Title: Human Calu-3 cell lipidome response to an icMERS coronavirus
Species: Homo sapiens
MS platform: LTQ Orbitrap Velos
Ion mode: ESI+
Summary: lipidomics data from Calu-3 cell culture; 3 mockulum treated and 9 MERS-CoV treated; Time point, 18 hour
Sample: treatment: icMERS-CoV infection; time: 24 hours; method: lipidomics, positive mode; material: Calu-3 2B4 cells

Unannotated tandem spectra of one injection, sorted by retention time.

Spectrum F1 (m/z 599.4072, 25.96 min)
++++ (>70%): 220.1305, 219.1362
+++ (30-70%): 582.3389
++ (10-30%): 581.3552, 221.1798
+ (<10%): 569.6217, 526.3152, 525.2950

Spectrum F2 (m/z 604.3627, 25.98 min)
++++ (>70%): 546.4907, 322.2715
+++ (30-70%): 587.6705, 586.4944, 519.4471, 386.3052, 385.2679, 384.2613, 321.2311, 165.9971
++ (10-30%): 545.4622, 544.6547, 323.3341, 168.0131

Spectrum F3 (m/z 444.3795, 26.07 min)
++++ (>70%): 429.1754, 427.4234
+++ (30-70%): 428.4721, 426.4142, 417.3378, 327.3729, 176.9951
++ (10-30%): 387.1844, 384.4286, 381.3813, 360.7076, 321.2527, 257.9073, 183.1393

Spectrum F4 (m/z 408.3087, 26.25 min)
++++ (>70%): 363.2999, 266.1726, 250.1992, 221.1837
+++ (30-70%): 390.3702, 362.3650, 327.2657, 249.1740
++ (10-30%): 406.3543, 349.2945, 348.2953, 222.1455, 220.2263
+ (<10%): 334.4091

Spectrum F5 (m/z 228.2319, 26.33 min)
++++ (>70%): 211.1309, 193.1174
+++ (30-70%): 175.0888
++ (10-30%): 210.1819
+ (<10%): 151.0583, 95.0368

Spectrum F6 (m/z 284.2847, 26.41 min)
++++ (>70%): 267.2250
+++ (30-70%): 249.2208
++ (10-30%): 266.2479
+ (<10%): 248.2496, 247.2152

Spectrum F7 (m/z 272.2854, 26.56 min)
++++ (>70%): 255.2226, 254.1671
+++ (30-70%): 230.1380, 189.0799, 147.1208
++ (10-30%): 236.9968, 226.1631, 216.1175, 214.0869, 203.1386, 176.9441, 175.1497, 161.1465, 159.1150

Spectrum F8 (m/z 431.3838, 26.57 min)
++++ (>70%): 312.2980
+++ (30-70%): 361.0257, 343.0152, 98.9839
++ (10-30%): 342.0180, 311.2941, 208.9529, 149.0447
+ (<10%): 360.0289, 359.0278, 344.0158, 341.0172, 210.9511, 151.0417

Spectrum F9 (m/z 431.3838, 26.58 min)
++++ (>70%): 343.0188, 312.2937
+++ (30-70%): 320.8573, 311.3024, 244.1046
++ (10-30%): 413.4263, 360.9580, 344.0357, 342.0034, 341.0197, 318.9204, 173.1792
+ (<10%): 375.2896, 209.1203

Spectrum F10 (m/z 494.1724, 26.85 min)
++++ (>70%): 476.4415
++ (10-30%): 477.4767, 434.3815, 409.3001
+ (<10%): 459.4730, 457.7741, 452.4711, 449.4086, 436.2179, 402.6929, 351.1229, 340.4206, 336.3255, 291.1947

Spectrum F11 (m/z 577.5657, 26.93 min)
++++ (>70%): 296.2509, 282.2370
+ (<10%): 569.1539, 560.4800, 559.4692, 265.2425

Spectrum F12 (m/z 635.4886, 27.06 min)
++++ (>70%): 626.9083
++ (10-30%): 627.5837
+ (<10%): 231.1245, 173.0791

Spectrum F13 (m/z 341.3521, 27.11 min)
++++ (>70%): 324.9863
+++ (30-70%): 325.9864
++ (10-30%): 128.9537
+ (<10%): 279.2952, 228.2458, 110.0674

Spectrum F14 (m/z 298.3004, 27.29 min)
++++ (>70%): 281.2879
+++ (30-70%): 263.2889

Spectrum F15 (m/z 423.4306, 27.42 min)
++++ (>70%): 140.0547
+++ (30-70%): 405.3428
++ (10-30%): 406.4542
+ (<10%): 387.1963, 381.7066, 363.3621, 141.1299

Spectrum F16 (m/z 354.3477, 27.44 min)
++++ (>70%): 354.3495
+++ (30-70%): 336.3114
++ (10-30%): 337.3302, 267.0288, 103.0685
+ (<10%): 326.4069, 319.3575, 299.1650, 296.1967, 295.2394, 294.3354, 291.3436, 269.0589, 175.1827

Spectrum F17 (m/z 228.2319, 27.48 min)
++++ (>70%): 211.2158, 193.2177
+++ (30-70%): 210.2338, 175.1801
++ (10-30%): 170.1514, 128.0350, 127.0208
+ (<10%): 171.1229, 168.0658, 151.1349, 144.1015, 116.1368, 102.1095, 88.0508

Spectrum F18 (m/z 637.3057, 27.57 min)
++++ (>70%): 637.3043
+++ (30-70%): 581.2419
++ (10-30%): 525.1798
+ (<10%): 393.0869, 353.1888

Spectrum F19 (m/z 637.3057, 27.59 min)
++++ (>70%): 581.2817
++ (10-30%): 628.8648
+ (<10%): 629.5809, 525.2578

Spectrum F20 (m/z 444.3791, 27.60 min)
++++ (>70%): 311.2944
+ (<10%): 426.9020, 426.4339, 418.2654, 352.7894, 337.3799, 278.3224, 196.2301, 184.9248, 139.1382, 128.9531

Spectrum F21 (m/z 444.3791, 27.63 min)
++++ (>70%): 311.2946
+++ (30-70%): 427.4161, 426.3867
++ (10-30%): 429.2277, 325.3087
+ (<10%): 388.3896, 386.3028, 370.3179, 359.1141, 347.3205, 341.2168, 340.3691, 312.1731, 255.1990

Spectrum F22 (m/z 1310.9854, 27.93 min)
++++ (>70%): 1293.9534, 1280.1620
+++ (30-70%): 1288.4811, 1226.4713, 1208.6407, 797.6120, 697.4904, 523.2999, 407.4452, 347.2686
++ (10-30%): 870.4574, 584.5308, 425.3567, 291.1362

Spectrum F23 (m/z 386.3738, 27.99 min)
++++ (>70%): 368.4355
+++ (30-70%): 369.3179
+ (<10%): 351.3255, 350.3540, 341.3138, 340.4048, 330.4034, 329.3164, 327.1793, 323.2391, 218.1659, 217.1865, 213.2545, 191.2117

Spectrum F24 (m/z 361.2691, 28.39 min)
++++ (>70%): 361.2690
++ (10-30%): 359.2534, 133.9950
+ (<10%): 329.2424, 305.0934, 287.2325, 286.2199, 263.0458, 119.0078, 104.9919, 90.9762

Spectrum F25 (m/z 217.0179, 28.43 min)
++++ (>70%): 172.9814, 155.0200
+++ (30-70%): 199.0326
++ (10-30%): 200.0610, 156.9518
+ (<10%): 175.0357, 172.0256, 161.0919, 132.9796, 130.9247, 130.0118, 128.9586, 111.0507

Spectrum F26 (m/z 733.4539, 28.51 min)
++++ (>70%): 184.0168
+++ (30-70%): 716.6055, 715.9139, 675.5403, 673.5834, 649.3967, 648.4155, 419.4838, 185.0626
++ (10-30%): 714.9645, 676.2799, 671.5402, 613.4791, 489.2428

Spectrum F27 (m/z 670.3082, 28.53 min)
++++ (>70%): 653.4597
++ (10-30%): 356.3087, 355.1917
+ (<10%): 651.6533, 635.7173, 626.0564, 614.4636, 612.4884, 610.4293, 597.3577, 585.1339, 529.5104, 360.3980, 298.2601

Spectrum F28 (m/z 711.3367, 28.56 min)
++++ (>70%): 653.4116
++ (10-30%): 694.5047, 693.5306, 652.4638, 626.3604
+ (<10%): 691.8068, 651.3209, 648.7842, 629.2797, 616.9864, 597.3880, 581.4483, 487.3607, 395.0491

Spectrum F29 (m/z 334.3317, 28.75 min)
++++ (>70%): 317.2603
+++ (30-70%): 299.3158
+ (<10%): 316.2971, 278.3118, 275.1075, 264.2092, 250.1757, 238.2567, 222.1844, 219.2600, 212.1355, 198.1768, 175.1859, 151.0602

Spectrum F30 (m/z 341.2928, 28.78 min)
++++ (>70%): 341.2927
+ (<10%): 324.9864, 316.2119, 265.1555, 234.9165, 223.8135, 218.9178, 214.0187, 208.9241, 128.9534, 100.0274

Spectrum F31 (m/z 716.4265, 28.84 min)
++++ (>70%): 410.1644
+++ (30-70%): 660.3531, 548.1473, 207.0456
++ (10-30%): 699.5928, 631.1530, 604.3140
+ (<10%): 698.7196, 681.6308, 673.5549, 658.6475, 546.9950, 508.3880, 191.1419

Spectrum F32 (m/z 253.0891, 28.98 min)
++++ (>70%): 235.1324, 210.9931
+++ (30-70%): 193.0833
++ (10-30%): 217.1541, 207.1529, 196.1898, 195.0025, 59.0304
+ (<10%): 236.2169, 176.9748, 168.8685, 161.0912, 128.9417, 107.0392

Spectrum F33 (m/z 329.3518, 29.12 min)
++++ (>70%): 98.9839
++ (10-30%): 255.1207, 226.8846, 195.0358, 176.9893, 128.9528
+ (<10%): 311.3180, 255.9918, 252.9055, 231.1744, 171.8987

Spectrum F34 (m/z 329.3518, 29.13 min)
++++ (>70%): 311.3447, 252.9423
+++ (30-70%): 251.0484
++ (10-30%): 312.3307, 301.3430, 273.1490, 270.2395, 255.1029, 254.0226, 196.9597, 175.0785, 148.9935
+ (<10%): 269.1404, 245.1328

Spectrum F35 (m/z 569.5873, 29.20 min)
++++ (>70%): 285.2982
+++ (30-70%): 286.3013, 284.2945

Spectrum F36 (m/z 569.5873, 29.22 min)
++++ (>70%): 285.3060
+++ (30-70%): 286.3015, 284.2831

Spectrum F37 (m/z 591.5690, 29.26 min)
++++ (>70%): 574.5792, 307.3546
+++ (30-70%): 573.5086, 308.2703, 306.3458
++ (10-30%): 575.4817, 555.4687, 547.2971, 533.4906, 532.4047, 531.3835, 529.4514, 491.6847, 397.4470

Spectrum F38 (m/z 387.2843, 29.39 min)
++++ (>70%): 369.2752, 162.9985
+++ (30-70%): 370.2711, 165.0535
++ (10-30%): 385.3004, 330.2651, 329.2058, 328.2708, 327.2023, 261.2290, 255.1171, 182.0285, 181.0393
+ (<10%): 233.1187

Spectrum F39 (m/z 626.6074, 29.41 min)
++++ (>70%): 284.2549
++ (10-30%): 609.3936
+ (<10%): 608.4706, 581.4589, 569.3841, 567.4836, 566.5949, 545.4495, 541.3480, 343.2551, 341.2436

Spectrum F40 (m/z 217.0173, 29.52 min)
++++ (>70%): 199.0345, 173.0601, 157.1428, 155.1043
++ (10-30%): 199.8969
+ (<10%): 189.1409, 159.1836, 158.0511, 143.1380, 132.1101, 117.0171, 114.9766, 113.0413

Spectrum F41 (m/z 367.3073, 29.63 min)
++++ (>70%): 349.3524
++ (10-30%): 350.3459
+ (<10%): 323.3853, 321.3825, 311.3775, 309.3756, 307.3025, 293.2500, 283.3222, 251.1862, 241.2524, 233.2926, 197.1362, 165.1850

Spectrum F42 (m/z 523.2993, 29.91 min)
++++ (>70%): 401.2542
+++ (30-70%): 325.1955
++ (10-30%): 221.1118, 116.9698
+ (<10%): 505.4423, 463.3623, 309.2526, 193.0298

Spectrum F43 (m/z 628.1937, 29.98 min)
++++ (>70%): 371.0905
+++ (30-70%): 611.4050, 610.6447, 593.3024, 445.1655, 341.3523, 223.0354
++ (10-30%): 609.8399, 568.4268, 567.4106, 543.2012, 524.2607, 355.1121, 342.3096

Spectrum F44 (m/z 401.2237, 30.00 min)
++++ (>70%): 345.1654
+++ (30-70%): 383.3698
++ (10-30%): 355.2789, 346.2735
+ (<10%): 393.0509, 384.3818, 365.2440, 341.1476, 311.3463, 289.1289

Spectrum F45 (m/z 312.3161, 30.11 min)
++++ (>70%): 295.2942
+++ (30-70%): 277.2653
+ (<10%): 294.2661, 276.3372, 275.2808

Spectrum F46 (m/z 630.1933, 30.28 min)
++++ (>70%): 612.5928
+++ (30-70%): 611.8420, 373.1934
++ (10-30%): 613.6119, 595.4069, 585.6305, 570.4551, 569.4885, 545.1681, 456.6651, 431.4882, 419.4987, 264.3231, 225.0658

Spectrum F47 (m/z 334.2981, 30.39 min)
++++ (>70%): 317.2836
+++ (30-70%): 299.2765, 164.9195
++ (10-30%): 189.1400, 189.1297, 139.0312, 115.8925

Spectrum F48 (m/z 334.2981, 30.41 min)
++++ (>70%): 317.2959
+++ (30-70%): 316.3665
++ (10-30%): 299.3181, 249.9907
+ (<10%): 314.2365, 306.3174, 276.0655, 236.2807, 208.1778, 191.1114, 179.1778, 158.1795, 155.0592, 109.1072

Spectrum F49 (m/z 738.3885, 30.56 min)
++++ (>70%): 695.4507
++ (10-30%): 548.3411
+ (<10%): 720.6939, 720.0812, 702.8442, 693.6079, 639.1829, 553.4775, 329.2620

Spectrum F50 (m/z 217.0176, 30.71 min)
++++ (>70%): 199.0585, 173.0205
+++ (30-70%): 157.0944, 155.0039
++ (10-30%): 158.0902
+ (<10%): 189.1385, 185.1646, 147.1690, 133.0955, 129.0305, 115.0931

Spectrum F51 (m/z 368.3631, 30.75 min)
++++ (>70%): 327.0771, 106.0864
+++ (30-70%): 357.4026, 307.2647, 266.1104, 179.7845

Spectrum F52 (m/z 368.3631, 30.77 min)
++++ (>70%): 350.2949
++ (10-30%): 351.2787, 326.7554, 310.3162, 309.3744, 306.2236, 281.2447, 106.1196
+ (<10%): 327.4040, 296.2524, 282.3265, 222.2769, 209.1978, 125.0676

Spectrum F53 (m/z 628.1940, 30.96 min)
++++ (>70%): 611.5774, 610.6265
+++ (30-70%): 569.2381, 371.1497, 341.3850, 223.0978
++ (10-30%): 620.2643, 609.7387, 583.6132, 552.5129, 543.2255, 523.6094, 487.4974, 342.3523

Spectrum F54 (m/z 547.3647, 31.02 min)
++++ (>70%): 529.3911
+++ (30-70%): 530.3404
++ (10-30%): 503.3303, 502.6544, 501.5538, 489.4209, 488.3403, 487.3592, 484.4713, 434.3291, 431.5275, 164.8176
+ (<10%): 505.4413, 445.3899

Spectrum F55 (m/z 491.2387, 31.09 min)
++++ (>70%): 224.9789
++ (10-30%): 491.2400, 489.2234
+ (<10%): 487.2058, 379.1911, 378.1908, 223.9777, 208.9834, 207.9740, 206.9769, 184.9866, 184.8886, 164.9208, 142.9382

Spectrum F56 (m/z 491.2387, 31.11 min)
++++ (>70%): 473.4980, 435.2568
+++ (30-70%): 489.3251, 431.3394, 206.9706
++ (10-30%): 483.0461, 474.3285, 434.3600, 433.4608, 329.1381, 184.9473, 164.8541
+ (<10%): 403.1940, 378.2232

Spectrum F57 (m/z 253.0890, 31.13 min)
++++ (>70%): 235.2011
+++ (30-70%): 211.0693, 193.0613
++ (10-30%): 236.2549, 217.2591, 207.1547, 195.1502, 59.0615
+ (<10%): 197.1707, 196.2051, 169.0517, 165.1870, 151.1440, 111.0896

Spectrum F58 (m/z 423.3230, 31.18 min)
++++ (>70%): 423.3279
+++ (30-70%): 405.3223
+ (<10%): 406.3091, 387.4192, 382.2664, 381.2605, 378.2654, 377.3189, 365.3131, 363.3297, 319.2866, 181.0423, 172.9969, 155.0182

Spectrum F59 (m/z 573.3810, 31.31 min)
++++ (>70%): 555.5807
+++ (30-70%): 556.7564, 515.3860, 266.8838
++ (10-30%): 543.6977, 528.5618, 525.7719, 514.3481, 513.4699, 496.7511, 489.3914, 452.4333, 429.4361, 289.1859

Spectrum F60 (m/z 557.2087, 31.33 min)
++++ (>70%): 540.1856
+++ (30-70%): 539.2592
++ (10-30%): 340.0322, 183.0396
+ (<10%): 549.1234, 537.9408, 513.4053, 499.2610, 472.3395

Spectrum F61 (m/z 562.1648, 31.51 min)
++++ (>70%): 544.5413, 517.4007, 361.2644
+++ (30-70%): 543.4800, 516.3407
++ (10-30%): 545.5699, 504.4071, 503.3907, 499.3997, 421.2228, 362.2543
+ (<10%): 553.7833, 540.8993, 527.0067

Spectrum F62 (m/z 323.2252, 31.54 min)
++++ (>70%): 305.1937
++ (10-30%): 306.3181, 277.1715, 264.0716, 263.1015, 109.0268
+ (<10%): 287.1998, 267.1744, 253.2909, 223.0915, 211.0154, 165.0088, 151.1045, 111.1196

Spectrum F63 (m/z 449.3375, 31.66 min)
++++ (>70%): 449.3326
+++ (30-70%): 431.3931
++ (10-30%): 432.2558, 391.3927, 389.3623
+ (<10%): 434.1204, 433.2173, 421.3709, 393.1390, 387.4648, 375.3800, 337.2646, 221.2162, 125.0445

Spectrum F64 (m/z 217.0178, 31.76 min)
++++ (>70%): 198.9934, 156.9460
+++ (30-70%): 173.0726, 155.0783
++ (10-30%): 175.0216, 161.0310, 111.0035
+ (<10%): 189.0877, 163.0383, 157.9837, 147.1192, 128.9827, 114.0926, 109.1431

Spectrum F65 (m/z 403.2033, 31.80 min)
++++ (>70%): 347.1313
++ (10-30%): 385.3502, 348.2252
+ (<10%): 386.1795, 361.2761, 343.2501, 329.1982, 283.3212

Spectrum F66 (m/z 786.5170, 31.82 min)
++++ (>70%): 701.5477, 184.0671
+++ (30-70%): 768.7305, 726.8702, 601.5703
++ (10-30%): 769.6146, 743.4033, 729.0923, 727.6387, 723.9171, 689.7121, 484.3738, 455.1696, 355.3934

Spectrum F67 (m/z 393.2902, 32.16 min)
++++ (>70%): 281.0987, 149.9136, 148.9053
+++ (30-70%): 375.3351, 280.0473, 150.9687
++ (10-30%): 376.3543, 335.3407, 279.0781, 263.1310, 169.0280, 167.9880, 114.0446, 113.0134

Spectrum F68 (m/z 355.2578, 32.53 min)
++++ (>70%): 355.2581
++ (10-30%): 285.0099
+ (<10%): 330.7476, 327.3453, 286.0099, 270.3159, 266.9995, 242.2479, 177.2010, 155.1168, 143.0143, 130.9991, 128.9541, 103.0752

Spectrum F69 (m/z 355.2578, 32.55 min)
++++ (>70%): 337.3624, 267.0896
++ (10-30%): 338.3733, 314.0650, 309.7622, 297.2878, 295.3044, 291.3573, 271.0962, 268.1619, 176.1134, 173.1775, 104.1428, 103.0174

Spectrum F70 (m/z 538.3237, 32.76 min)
++++ (>70%): 521.2514, 477.3017, 167.9635
+++ (30-70%): 520.5743
++ (10-30%): 505.1997, 495.4293, 478.4447, 453.1998, 283.1004
+ (<10%): 506.2812, 502.7102, 484.9980, 479.4085, 454.1670

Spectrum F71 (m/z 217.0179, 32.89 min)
++++ (>70%): 199.1032, 173.0663, 157.0419
+++ (30-70%): 155.0120
++ (10-30%): 111.0936
+ (<10%): 189.1240, 175.9210, 147.0433, 129.9765, 129.0428, 119.0241, 115.0254, 89.0568

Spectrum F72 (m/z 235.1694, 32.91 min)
++++ (>70%): 217.0920
+++ (30-70%): 235.1666, 192.9196, 179.1253
++ (10-30%): 218.1579, 175.0537, 125.0073, 123.0870
+ (<10%): 207.1486, 194.0409, 189.2066, 180.1035, 128.9657, 119.0422

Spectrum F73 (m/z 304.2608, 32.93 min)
++++ (>70%): 304.2565
++ (10-30%): 287.1318, 286.2661
+ (<10%): 283.1899, 276.1676, 269.1295, 261.2624, 244.1381, 220.1928, 219.0673, 204.9830, 179.0350, 164.9893, 113.0496

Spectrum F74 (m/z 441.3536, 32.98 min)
++++ (>70%): 423.4728
++ (10-30%): 424.4436, 396.7943, 395.3813, 385.4155, 381.3587
+ (<10%): 383.3255, 369.1969, 357.0946, 356.1385, 287.2749, 283.0946, 269.2184, 209.0981

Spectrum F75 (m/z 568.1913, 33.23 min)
++++ (>70%): 519.1108
+++ (30-70%): 371.0433
++ (10-30%): 551.3834, 550.4645
+ (<10%): 549.6473, 508.4321, 507.5134, 505.5013

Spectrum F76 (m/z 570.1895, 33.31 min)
++++ (>70%): 521.2496
++ (10-30%): 562.2659, 553.5809, 552.4172, 551.5389, 509.3338, 373.0695
+ (<10%): 527.5054, 526.7740, 525.4610, 519.9089, 510.5710, 450.0538, 371.0442

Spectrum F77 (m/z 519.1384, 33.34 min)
++++ (>70%): 503.1527
+++ (30-70%): 501.4114, 281.0239
++ (10-30%): 502.4762, 298.9090, 210.0973
+ (<10%): 510.7749, 477.2005, 476.0908, 463.4837, 461.3649, 459.4683, 437.9758, 364.4396

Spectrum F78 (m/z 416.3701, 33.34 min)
++++ (>70%): 132.1016, 128.9532
+++ (30-70%): 327.9640, 275.1459, 149.1319
++ (10-30%): 324.0907, 297.3606, 222.9887, 148.0114

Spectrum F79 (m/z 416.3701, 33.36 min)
++++ (>70%): 399.1773, 371.2732
++ (10-30%): 398.3546, 356.1708, 330.1104, 327.2754, 311.3351
+ (<10%): 401.2370, 381.4369, 360.2683, 332.0693, 328.0196, 205.8567, 132.0285

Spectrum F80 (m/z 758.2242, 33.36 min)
++++ (>70%): 184.0734
++ (10-30%): 415.0384, 341.0177, 299.0615, 281.0515
+ (<10%): 429.0892, 359.0270, 355.0703, 225.0432, 221.0845, 149.0449

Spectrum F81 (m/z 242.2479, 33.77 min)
++++ (>70%): 225.2734, 224.1468
++ (10-30%): 187.0276, 184.0938, 182.9974, 109.1124
+ (<10%): 213.0270, 207.0764, 200.1519, 159.1880, 135.1076, 127.0102, 125.0158, 88.0232

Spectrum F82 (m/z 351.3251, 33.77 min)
++++ (>70%): 351.3224, 183.1380, 137.1323, 109.1010
+++ (30-70%): 333.3144, 151.1480, 123.1167, 113.0595, 97.1009, 95.0853
++ (10-30%): 179.1791, 165.1637, 165.1272, 111.1167

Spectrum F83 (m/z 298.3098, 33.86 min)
++++ (>70%): 298.3061
++ (10-30%): 281.2776, 280.2458
+ (<10%): 263.2763, 262.1519, 256.2531, 253.2511, 252.2437, 239.1870, 238.2043, 220.2140, 199.0487, 132.9685, 125.1139

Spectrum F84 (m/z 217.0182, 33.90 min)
++++ (>70%): 199.0654, 173.0308
+++ (30-70%): 157.0918, 155.0211
+ (<10%): 189.0948, 175.1198, 158.1054, 129.0205

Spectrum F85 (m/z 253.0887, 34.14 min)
++++ (>70%): 235.1335, 211.0135
+++ (30-70%): 194.9894, 193.0977
++ (10-30%): 236.1693, 225.0747
+ (<10%): 217.1166, 207.1233, 177.0299, 174.9831, 168.9051, 128.9613, 125.0565, 59.0606

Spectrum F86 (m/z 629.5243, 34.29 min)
++++ (>70%): 629.5175
+++ (30-70%): 517.3967
++ (10-30%): 431.3365
+ (<10%): 614.4960, 543.4620, 487.3990, 475.3986, 461.3352, 363.2732, 128.9526

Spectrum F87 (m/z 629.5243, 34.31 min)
++++ (>70%): 517.4728
++ (10-30%): 629.5282, 543.5576, 518.4757, 431.4086
+ (<10%): 611.3798, 544.5119, 487.5041, 475.5094, 432.3878

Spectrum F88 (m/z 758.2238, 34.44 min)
++++ (>70%): 184.0732
++ (10-30%): 415.0378, 341.0178, 299.0616, 281.0512
+ (<10%): 503.1057, 429.0877, 359.0278, 355.0709, 225.0431, 221.0849, 149.0449

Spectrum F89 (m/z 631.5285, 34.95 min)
++++ (>70%): 631.5286
++ (10-30%): 519.4025, 518.3999, 432.3400
+ (<10%): 616.5045, 545.4671, 544.4663, 517.3982, 477.4051, 476.4026, 475.4005, 462.3362, 433.3429, 431.3365

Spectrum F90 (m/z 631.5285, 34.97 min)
++++ (>70%): 519.4457
+++ (30-70%): 518.4463
++ (10-30%): 545.5191, 544.4741, 517.5013, 433.3612, 432.3798
+ (<10%): 520.4060, 489.4565, 488.5713, 477.4711, 476.4861, 431.4143, 334.3526

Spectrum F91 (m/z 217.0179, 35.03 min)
++++ (>70%): 199.1285, 155.0681
+++ (30-70%): 173.1052, 157.0949
++ (10-30%): 189.1030, 114.0483, 110.9969
+ (<10%): 200.0689, 198.1649, 175.0931, 133.0233, 130.0071, 85.0182, 83.1102
